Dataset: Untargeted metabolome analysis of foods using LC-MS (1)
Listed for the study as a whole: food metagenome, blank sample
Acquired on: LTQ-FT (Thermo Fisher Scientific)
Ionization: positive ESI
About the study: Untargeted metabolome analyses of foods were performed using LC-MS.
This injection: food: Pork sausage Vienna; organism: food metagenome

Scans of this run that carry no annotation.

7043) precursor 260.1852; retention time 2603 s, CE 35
Product m/z  I
-------------------------
84.910       204
98.911       50
201.062      999

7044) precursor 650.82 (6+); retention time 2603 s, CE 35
Product m/z  I
-------------------------
635.459      110
638.554      109
674.206      127
695.080      247
723.413      96
724.580      113
726.916      241
727.994      811
740.501      97
744.582      475
755.319      125
769.289      141
773.658      999
787.136      104
791.415      309
801.079      95
805.695      381
1915.416     109
1933.404     396
1934.340     94
1973.703     298
1999.899     148

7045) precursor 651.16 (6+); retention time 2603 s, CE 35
Product m/z  I
-------------------------
638.342      44
728.135      44
773.218      46
1805.410     97
1845.573     55
1899.102     100
1958.595     121
1959.782     44
1967.311     47
1973.983     999
1987.769     470
1993.775     274
1994.603     54

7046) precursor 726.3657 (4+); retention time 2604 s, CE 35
Product m/z  I
-------------------------
660.551      75
664.888      127
689.488      273
879.906      148
918.391      118
919.058      223
924.956      175
1832.137     78
1865.372     479
1906.774     86
1945.454     176
1951.419     119
1952.503     476
1954.281     924
1972.644     171
1978.823     84
1987.182     364
1988.626     162
1989.635     999
1990.448     104
1993.943     306
1999.922     185

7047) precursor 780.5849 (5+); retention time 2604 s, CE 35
Product m/z  I
-------------------------
751.084      53
751.839      133
755.348      999
768.170      45
833.718      44
842.258      44
891.337      65
905.376      86
909.678      561
910.565      75
925.207      69
926.354      59
939.372      50
944.020      155
969.328      42
992.655      44
1944.418     128
1972.630     41
1974.592     65
1983.488     108
1990.956     391
1999.063     87

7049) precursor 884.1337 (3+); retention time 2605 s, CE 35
Product m/z  I
-------------------------
806.028      453
824.077      506
849.453      218
858.585      572
867.484      922
872.329      383
917.482      749
918.477      300
973.758      204
1004.761     595
1196.049     255
1873.842     260
1886.336     185
1892.952     889
1896.957     617
1905.134     411
1940.304     245
1961.330     999
1964.526     484
1984.842     421
1991.285     516
1993.420     452

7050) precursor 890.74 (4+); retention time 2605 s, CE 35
Product m/z  I
-------------------------
654.472      83
723.584      170
783.941      136
808.080      856
816.312      443
859.573      166
921.435      253
922.310      98
985.777      180
1044.886     192
1076.928     901
1077.628     999
1113.639     173
1126.957     83
1175.188     113
1897.657     87
1927.124     150
1955.295     117
1965.241     183
1972.523     322
1985.893     127
1994.957     90

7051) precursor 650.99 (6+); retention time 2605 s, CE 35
Product m/z  I
-------------------------
406.025      197
499.070      168
632.718      224
634.425      211
694.998      346
722.731      418
727.329      432
728.163      504
744.318      330
769.135      290
773.146      200
773.779      549
791.554      679
805.544      593
842.692      205
1915.248     183
1921.644     269
1926.689     181
1958.158     179
1976.832     484
1993.389     999
1997.122     913

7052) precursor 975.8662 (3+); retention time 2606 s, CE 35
Product m/z  I
-------------------------
389.311      193
884.195      319
943.465      156
944.650      147
946.245      142
1204.001     189
1212.390     439
1213.030     768
1213.801     163
1260.079     315
1260.921     413
1269.146     706
1269.942     999
1333.434     788
1390.656     256
1917.628     200
1951.003     191
1954.287     240
1961.057     625
1968.290     539
1984.510     701
1990.946     185

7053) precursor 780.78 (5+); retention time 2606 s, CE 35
Product m/z  I
-------------------------
709.907      77
718.567      74
751.716      250
755.397      970
762.787      94
842.343      49
856.609      52
909.640      904
939.064      69
943.743      276
993.193      80
998.698      67
1857.561     999
1878.503     280
1916.617     340
1945.274     79
1948.552     56
1952.529     198
1966.669     478
1977.221     96
1979.359     71
1989.277     135

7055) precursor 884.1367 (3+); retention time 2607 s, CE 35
Product m/z  I
-------------------------
815.086      67
858.432      50
867.540      115
872.539      44
917.610      65
1004.545     83
1252.894     49
1891.920     83
1901.495     51
1933.078     107
1968.562     274
1982.334     127
1989.769     999
1992.809     107

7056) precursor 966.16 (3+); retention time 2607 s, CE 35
Product m/z  I
-------------------------
926.236      117
1187.677     85
1196.908     240
1244.298     177
1253.056     551
1253.791     298
1317.054     233
1318.149     124
1374.874     178
1823.250     316
1831.816     181
1892.460     497
1907.670     78
1909.750     999
1927.644     77
1931.720     506
1958.669     109
1968.674     81
1972.334     80
1974.231     846
1975.076     111
1977.014     100
